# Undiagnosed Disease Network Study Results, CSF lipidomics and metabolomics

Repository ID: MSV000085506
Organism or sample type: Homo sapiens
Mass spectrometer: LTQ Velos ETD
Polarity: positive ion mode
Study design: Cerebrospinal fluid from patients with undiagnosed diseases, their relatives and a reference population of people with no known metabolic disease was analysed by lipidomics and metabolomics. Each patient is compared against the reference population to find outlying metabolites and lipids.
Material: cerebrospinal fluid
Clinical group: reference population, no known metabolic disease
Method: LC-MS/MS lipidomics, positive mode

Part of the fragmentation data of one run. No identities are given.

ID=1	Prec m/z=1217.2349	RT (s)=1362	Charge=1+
Mass	Int. (%)
593.4803	22
668.9445	17
768.5379	17
770.3671	17
815.4025	26
831.4706	19
868.9092	43
1016.6149	15
1023.1454	37
1046.7051	24
1048.6711	27
1055.1310	30
1088.9178	23
1102.0303	23
1112.3802	19
1115.6417	16
1129.2214	31
1132.5953	28
1144.7520	39
1157.8400	37
1158.7260	100
1159.8130	48
1165.0909	16
1176.9237	21
1180.7252	93
1181.4417	38
1183.0790	17
1187.6361	16

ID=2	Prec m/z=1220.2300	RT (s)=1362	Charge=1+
Mass	Int. (%)
457.1785	7
463.3525	7
587.4437	18
593.5028	100
729.6164	7
763.0118	23
878.5110	20
986.6816	32
999.0572	23
1028.1852	9
1044.0314	21
1056.6609	10
1059.5056	13
1062.8888	22
1101.1541	18
1107.8473	17
1115.2479	6
1135.8918	5
1160.3726	4
1171.1814	13
1182.9310	17

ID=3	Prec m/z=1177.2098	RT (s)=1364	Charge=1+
Mass	Int. (%)
878.1575	4
952.0494	5
965.3289	4
966.1223	7
1039.2098	5
1040.0813	39
1054.2603	13
1070.2329	6
1128.0325	44
1142.0931	100
1144.1698	11
1160.1494	11

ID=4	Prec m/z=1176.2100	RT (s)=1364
Mass	Int. (%)
905.0991	3
951.0094	13
965.0228	15
1039.0840	45
1053.0887	13
1069.0806	11
1126.4678	7
1127.0902	48
1141.0776	100
1143.1979	13
1159.0455	21

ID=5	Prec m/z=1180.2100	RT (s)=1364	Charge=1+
Mass	Int. (%)
744.9332	3
866.2060	4
955.0901	14
968.1563	5
969.0750	6
1041.1904	5
1042.5330	11
1043.1935	38
1055.2411	3
1057.2667	12
1059.3805	4
1073.1305	21
1120.8157	7
1121.6196	4
1130.6124	7
1131.2488	56
1144.1982	15
1145.2582	100
1146.2812	6
1147.2098	16
1163.1930	18

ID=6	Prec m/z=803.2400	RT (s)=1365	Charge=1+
Mass	Int. (%)
184.0314	34
185.9456	5
265.3219	4
357.2731	11
375.0969	5
401.1268	8
461.0526	7
509.4954	8
551.1666	4
586.4568	5
629.2712	4
636.6885	4
653.4058	11
661.8840	9
679.7739	4
683.3918	6
715.7380	10
743.8012	9
744.8012	10
750.5984	8
758.2650	5
759.5566	100
760.6131	38
767.0223	4
767.6468	11
775.5536	10
785.5753	17
786.6503	8

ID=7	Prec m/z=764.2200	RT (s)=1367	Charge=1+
Mass	Int. (%)
149.0448	55
150.0440	27
151.0416	39
221.0827	23
222.0834	23
223.0806	30
227.0391	28
281.0501	41
282.0489	24
283.0488	100
284.0484	49
285.0468	28
300.0632	21
301.0591	52
302.0573	30
303.0592	26
343.0154	68
344.0159	48
345.0118	40
357.0662	43
359.0648	33
361.0274	38
362.0263	26
363.0234	41
417.0360	25
418.0340	37
419.0324	44
639.5880	43

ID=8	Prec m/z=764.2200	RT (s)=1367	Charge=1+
Mass	Int. (%)
281.0468	38
282.1076	35
283.0284	88
284.0157	46
285.0855	26
301.0000	10
301.9428	9
303.0426	12
343.0121	12
345.0387	18
357.1459	13
359.1161	10
430.0848	9
431.0284	31
432.0537	31
433.0508	52
434.0629	17
435.0168	14
505.0893	36
506.0746	41
507.0532	100
508.1452	49
509.1317	67
639.5721	50
640.6526	20
745.6683	20
746.6444	20
747.5485	14

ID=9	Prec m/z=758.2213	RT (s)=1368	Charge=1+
Mass	Int. (%)
147.0656	19
149.0448	53
167.0554	7
207.0322	9
221.0844	51
225.0428	22
239.0952	14
266.9991	9
281.0511	100
285.0094	10
299.0615	56
326.9652	12
341.0179	70
344.9768	14
355.0698	39
359.0283	42
400.9818	4
415.0365	48
429.0891	16
475.0059	6
503.1113	4

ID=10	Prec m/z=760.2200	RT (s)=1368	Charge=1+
Mass	Int. (%)
147.0657	32
149.0448	80
151.0414	15
207.0324	16
221.0845	58
222.0844	15
223.0787	16
225.0433	31
239.0954	14
281.0511	100
282.0515	41
283.0482	49
299.0617	75
300.0627	31
301.0589	32
341.0179	67
342.0179	29
343.0157	48
344.9778	12
355.0690	32
356.0714	17
357.0676	23
359.0282	40
360.0293	17
361.0262	21
415.0360	34
416.0368	30
417.0349	43

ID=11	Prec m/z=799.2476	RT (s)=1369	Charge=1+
Mass	Int. (%)
124.9997	3
184.0732	100

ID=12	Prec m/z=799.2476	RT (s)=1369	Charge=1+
Mass	Int. (%)
184.0350	100
547.2796	11
739.6970	6
781.7173	19
